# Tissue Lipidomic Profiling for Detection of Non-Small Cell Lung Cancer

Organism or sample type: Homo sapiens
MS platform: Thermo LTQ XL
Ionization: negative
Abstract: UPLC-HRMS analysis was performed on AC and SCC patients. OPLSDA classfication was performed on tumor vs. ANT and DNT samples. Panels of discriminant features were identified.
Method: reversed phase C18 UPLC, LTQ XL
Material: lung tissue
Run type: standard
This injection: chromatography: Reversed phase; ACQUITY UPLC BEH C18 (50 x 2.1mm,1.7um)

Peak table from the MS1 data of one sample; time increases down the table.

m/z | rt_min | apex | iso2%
142.023 | 1.95 | 3.6e4 | -
127.014 | 1.95 | 3.3e4 | -
272.859 | 1.98 | 4.8e4 | -
258.844 | 1.98 | 3.8e4 | -
201.847 | 1.98 | 3.1e4 | -
194.072 | 1.98 | 3.0e4 | -
289.788 | 1.98 | 2.9e4 | -
204.030 | 2.02 | 3.7e4 | -
329.051 | 2.02 | 3.2e4 | -
240.052 | 2.02 | 3.2e4 | -
301.018 | 2.02 | 2.9e4 | -
261.078 | 2.02 | 2.7e4 | -
265.055 | 2.02 | 2.4e4 | -
726.124 | 2.04 | 3.7e4 | -
281.842 | 2.04 | 3.2e4 | -
311.223 | 2.04 | 3.2e4 | -
406.109 | 2.04 | 3.0e4 | -
298.056 | 2.04 | 2.4e4 | -
266.068 | 2.04 | 2.4e4 | -
299.001 | 2.06 | 3.5e4 | -
252.845 | 2.06 | 3.5e4 | -
259.073 | 2.06 | 3.0e4 | -
210.949 | 2.08 | 3.3e4 | -
295.228 | 2.08 | 3.2e4 | -
193.035 | 2.08 | 2.9e4 | -
173.117 | 2.08 | 2.8e4 | -
188.082 | 2.08 | 2.6e4 | -
253.073 | 2.10 | 2.9e4 | -
156.019 | 2.10 | 2.8e4 | -
219.031 | 2.12 | 3.9e4 | -
129.975 | 2.12 | 3.0e4 | -
277.073 | 2.12 | 2.6e4 | -
255.072 | 2.14 | 2.9e4 | -
378.919 | 2.14 | 2.6e4 | -
249.061 | 2.14 | 2.5e4 | -
135.044 | 2.14 | 2.3e4 | -
190.025 | 2.16 | 3.5e4 | -
111.007 | 2.16 | 3.4e4 | -
300.089 | 2.16 | 2.8e4 | -
223.026 | 2.18 | 3.6e4 | -
172.097 | 2.18 | 2.8e4 | -
169.023 | 2.20 | 4.1e4 | -
352.708 | 2.20 | 3.5e4 | -
282.844 | 2.20 | 3.1e4 | -
172.998 | 2.20 | 2.9e4 | -
196.014 | 2.20 | 2.9e4 | -
136.003 | 2.20 | 2.6e4 | -
293.050 | 2.20 | 2.6e4 | -
178.948 | 2.20 | 2.5e4 | -
242.047 | 2.22 | 2.3e4 | -
243.052 | 2.24 | 2.6e4 | -
209.082 | 2.26 | 5.3e4 | -
166.907 | 2.26 | 3.3e4 | -
210.050 | 2.26 | 3.3e4 | -
329.051 | 2.26 | 3.2e4 | -
223.133 | 2.26 | 2.3e4 | -
272.058 | 2.28 | 3.3e4 | -
219.934 | 2.28 | 2.8e4 | -
217.072 | 2.29 | 3.8e4 | -
175.959 | 2.29 | 2.8e4 | -
233.057 | 2.29 | 2.8e4 | -
239.093 | 2.29 | 2.3e4 | -
212.987 | 2.31 | 5.3e4 | -
204.041 | 2.31 | 4.2e4 | -
229.073 | 2.31 | 3.5e4 | -
184.026 | 2.31 | 3.0e4 | -
173.054 | 2.31 | 3.0e4 | -
103.039 | 2.31 | 2.8e4 | -
209.017 | 2.31 | 2.8e4 | -
152.045 | 2.31 | 2.5e4 | -
165.041 | 2.31 | 2.5e4 | -
234.078 | 2.33 | 4.8e4 | -
168.066 | 2.33 | 3.7e4 | -
168.988 | 2.33 | 3.6e4 | -
263.985 | 2.33 | 3.5e4 | -
245.058 | 2.33 | 3.2e4 | -
532.925 | 2.35 | 5.2e4 | -
248.973 | 2.35 | 3.9e4 | -
290.069 | 2.35 | 3.8e4 | -
222.067 | 2.35 | 3.7e4 | -
177.066 | 2.35 | 3.6e4 | -
700.908 | 2.35 | 3.3e4 | -
169.040 | 2.37 | 5.0e4 | -
117.044 | 2.37 | 4.7e4 | -
210.067 | 2.37 | 4.5e4 | -
146.071 | 2.37 | 4.4e4 | -
378.918 | 2.37 | 4.2e4 | -
150.066 | 2.37 | 3.6e4 | -
196.044 | 2.37 | 2.9e4 | -
546.370 | 2.39 | 4.7e4 | -
455.319 | 2.39 | 4.4e4 | -
161.071 | 2.39 | 3.9e4 | -
340.130 | 2.39 | 3.7e4 | -
207.975 | 2.39 | 3.5e4 | -
477.315 | 2.39 | 3.4e4 | -
111.007 | 2.39 | 3.3e4 | -
134.023 | 2.39 | 3.2e4 | -
136.003 | 2.39 | 3.1e4 | -
177.019 | 2.39 | 2.8e4 | -
303.071 | 2.39 | 2.7e4 | -
157.086 | 2.41 | 3.8e4 | -
188.082 | 2.41 | 3.6e4 | -
235.073 | 2.41 | 3.1e4 | -
195.050 | 2.41 | 3.0e4 | -
259.073 | 2.41 | 2.9e4 | -
212.082 | 2.41 | 2.9e4 | -
171.038 | 2.41 | 2.8e4 | -
211.098 | 2.41 | 2.7e4 | -
192.041 | 2.41 | 2.5e4 | -
160.841 | 2.43 | 4.9e4 | -
225.795 | 2.43 | 4.1e4 | -
280.983 | 2.43 | 3.2e4 | -
228.160 | 2.43 | 2.9e4 | -
354.705 | 2.43 | 2.6e4 | -
160.998 | 2.45 | 3.9e4 | -
172.062 | 2.45 | 3.9e4 | -
648.914 | 2.45 | 3.5e4 | -
161.054 | 2.45 | 3.5e4 | -
226.062 | 2.45 | 3.4e4 | -
138.029 | 2.45 | 3.3e4 | -
343.114 | 2.45 | 3.1e4 | -
271.104 | 2.45 | 3.0e4 | -
298.056 | 2.45 | 2.3e4 | -
218.051 | 2.47 | 4.7e4 | -
200.082 | 2.47 | 4.2e4 | -
235.926 | 2.47 | 2.9e4 | -
178.025 | 2.49 | 4.1e4 | -
133.051 | 2.49 | 3.0e4 | -
266.068 | 2.51 | 2.7e4 | -
119.033 | 2.53 | 3.1e4 | -
324.869 | 2.53 | 3.0e4 | -
384.935 | 2.53 | 2.5e4 | -
312.072 | 2.55 | 3.7e4 | -
219.031 | 2.55 | 3.6e4 | -
406.109 | 2.55 | 3.4e4 | -
135.038 | 2.55 | 3.3e4 | -
202.025 | 2.55 | 3.1e4 | -
523.090 | 2.55 | 2.9e4 | -
326.866 | 2.55 | 2.8e4 | -
261.813 | 2.55 | 2.5e4 | -
158.046 | 2.57 | 4.0e4 | -
210.949 | 2.57 | 3.2e4 | -
209.017 | 2.59 | 3.1e4 | -
343.066 | 2.61 | 2.6e4 | -
265.055 | 2.61 | 2.4e4 | -
190.907 | 2.61 | 2.3e4 | -
145.059 | 2.61 | 2.3e4 | -
274.960 | 2.63 | 3.8e4 | -
282.843 | 2.63 | 3.4e4 | -
178.014 | 2.63 | 2.9e4 | -
214.073 | 2.63 | 2.9e4 | -
242.057 | 2.65 | 2.6e4 | -
311.169 | 2.67 | 3.3e4 | -
304.055 | 2.67 | 3.1e4 | -
265.073 | 2.67 | 3.0e4 | -
133.022 | 2.67 | 2.8e4 | -
103.039 | 2.67 | 2.6e4 | -
216.041 | 2.69 | 3.7e4 | -
223.026 | 2.69 | 3.3e4 | -
272.859 | 2.69 | 3.1e4 | -
199.050 | 2.71 | 2.9e4 | -
175.958 | 2.71 | 2.9e4 | -
319.066 | 2.71 | 2.3e4 | -
252.845 | 2.73 | 4.1e4 | -
141.074 | 2.73 | 3.5e4 | -
240.031 | 2.73 | 3.4e4 | -
163.039 | 2.73 | 3.2e4 | -
253.073 | 2.73 | 3.1e4 | -
223.073 | 2.73 | 3.0e4 | -
299.001 | 2.75 | 3.6e4 | -
131.024 | 2.75 | 3.2e4 | -
203.046 | 2.75 | 2.8e4 | -
298.056 | 2.75 | 2.4e4 | -
125.899 | 2.77 | 5.2e4 | -
241.073 | 2.77 | 3.5e4 | -
204.041 | 2.77 | 3.3e4 | -
229.036 | 2.77 | 2.7e4 | -
206.071 | 2.77 | 2.4e4 | -
147.038 | 2.78 | 3.9e4 | -
290.069 | 2.78 | 3.3e4 | -
172.998 | 2.78 | 3.1e4 | -
235.926 | 2.78 | 2.8e4 | -
131.060 | 2.78 | 2.6e4 | -
249.041 | 2.80 | 3.1e4 | -
144.991 | 2.80 | 2.8e4 | -
230.047 | 2.84 | 5.2e4 | -
303.071 | 2.84 | 4.1e4 | -
376.086 | 2.84 | 3.2e4 | -
340.785 | 2.84 | 2.8e4 | -
272.859 | 2.84 | 2.4e4 | -
176.034 | 2.84 | 2.3e4 | -
157.871 | 2.86 | 4.0e4 | -
188.009 | 2.86 | 3.9e4 | -
287.791 | 2.86 | 3.7e4 | -
193.035 | 2.86 | 3.6e4 | -
315.071 | 2.86 | 3.6e4 | -
173.117 | 2.86 | 3.2e4 | -
355.029 | 2.86 | 2.9e4 | -
161.054 | 2.86 | 2.7e4 | -
295.228 | 2.88 | 3.5e4 | -
